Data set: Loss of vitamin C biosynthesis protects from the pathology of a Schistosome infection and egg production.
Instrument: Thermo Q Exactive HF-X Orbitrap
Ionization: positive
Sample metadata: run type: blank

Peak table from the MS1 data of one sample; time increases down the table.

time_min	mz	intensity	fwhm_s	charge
4.23	114.091	4.2e5	9	-
4.23	116.107	1.3e5	14	-
4.23	225.402	1.1e5	21	-
4.23	343.188	1.1e5	8	-
4.23	188.128	9.0e4	12	-
4.23	227.105	5.9e4	6	-
4.23	171.131	5.6e4	13	-
4.26	229.154	4.5e5	13	1
4.26	273.087	2.4e5	7	-
4.26	515.168	2.2e5	7	-
4.26	441.132	1.6e5	9	-
4.26	96.044	1.1e5	6	-
4.26	115.063	1.1e5	16	-
4.26	142.122	9.3e4	6	-
4.26	438.225	9.3e4	6	-
4.26	419.204	8.9e4	10	-
4.26	501.069	7.8e4	8	-
4.26	228.231	6.7e4	6	-
4.26	457.105	6.6e4	5	-
4.26	121.039	6.6e4	16	-
4.26	193.133	6.5e4	7	-
4.26	279.154	5.9e4	14	-
4.28	227.124	5.1e5	12	1
4.28	254.043	3.1e5	12	-
4.28	270.016	2.6e5	14	-
4.28	112.050	8.6e4	15	-
4.28	502.372	8.5e4	6	-
4.28	144.101	6.9e4	13	-
4.28	283.167	6.5e4	15	-
4.30	463.113	1.1e5	9	-
4.30	330.201	8.7e4	12	-
4.30	285.990	7.3e4	12	-
4.30	369.121	7.2e4	32	-
4.30	865.457	6.4e4	13	2
4.32	74.060	7.9e5	7	-
4.34	309.164	1.3e5	10	-
4.34	373.097	7.7e4	20	-
4.34	699.252	7.6e4	19	1
4.36	166.107	5.3e4	10	-
4.38	346.331	8.0e4	27	-
4.40	136.048	6.8e5	8	-
4.40	152.022	6.6e5	5	-
4.40	310.166	6.5e5	6	-
4.40	177.123	6.5e5	5	-
4.40	209.103	4.1e5	21	-
4.40	172.119	3.4e5	5	-
4.40	300.325	2.4e5	17	-
4.40	88.039	1.3e5	9	-
4.40	185.092	1.3e5	17	-
4.40	229.117	1.3e5	6	-
4.40	144.928	9.3e4	9	-
4.40	167.081	8.4e4	9	-
4.40	210.113	8.4e4	15	-
4.42	144.065	1.3e5	5	-
4.42	309.169	9.6e4	10	-
4.42	138.066	8.1e4	23	-
4.42	168.112	7.8e4	13	-
4.42	96.063	7.4e4	5	-
4.42	176.091	7.0e4	8	-
4.42	110.071	5.0e4	5	-
4.44	447.116	1.5e5	38	-
4.44	136.021	1.5e5	9	-
4.46	115.086	2.2e5	10	-
4.46	118.064	1.2e5	22	-
4.46	193.001	6.4e4	8	-
4.46	72.081	5.6e4	9	-
4.46	87.055	4.8e4	9	-
4.50	123.079	1.3e5	38	-
4.50	130.122	8.4e4	26	-
4.50	231.143	7.5e4	16	-
4.51	210.126	7.1e5	18	-
4.51	158.153	2.7e5	9	-
4.51	210.144	1.7e5	5	-
4.51	155.154	6.3e4	17	-
4.51	96.922	6.1e4	10	-
4.53	210.076	7.0e5	12	-
4.53	112.086	6.9e5	14	-
4.53	210.125	4.0e5	13	-
4.53	144.927	3.5e5	30	-
4.53	210.153	2.6e5	28	-
4.53	663.451	2.4e5	16	-
4.53	72.081	1.8e5	7	-
4.53	70.065	1.6e5	26	-
4.53	118.088	1.5e5	13	-
4.53	316.128	1.4e5	8	-
4.53	199.039	9.6e4	15	-
4.53	210.246	9.4e4	15	-
4.53	87.091	8.0e4	22	-
4.53	112.895	6.6e4	16	-
4.53	255.143	5.9e4	10	-
4.53	77.825	5.5e4	12	-
4.55	124.039	9.3e5	9	-
4.55	124.087	8.0e5	26	-
4.55	125.071	3.1e5	22	-
4.55	123.055	1.9e5	54	-
4.55	208.169	1.4e5	16	-
4.55	220.117	1.3e5	15	-
4.55	250.087	1.3e5	7	-
4.55	206.102	9.4e4	8	-
4.55	80.948	9.0e4	13	-
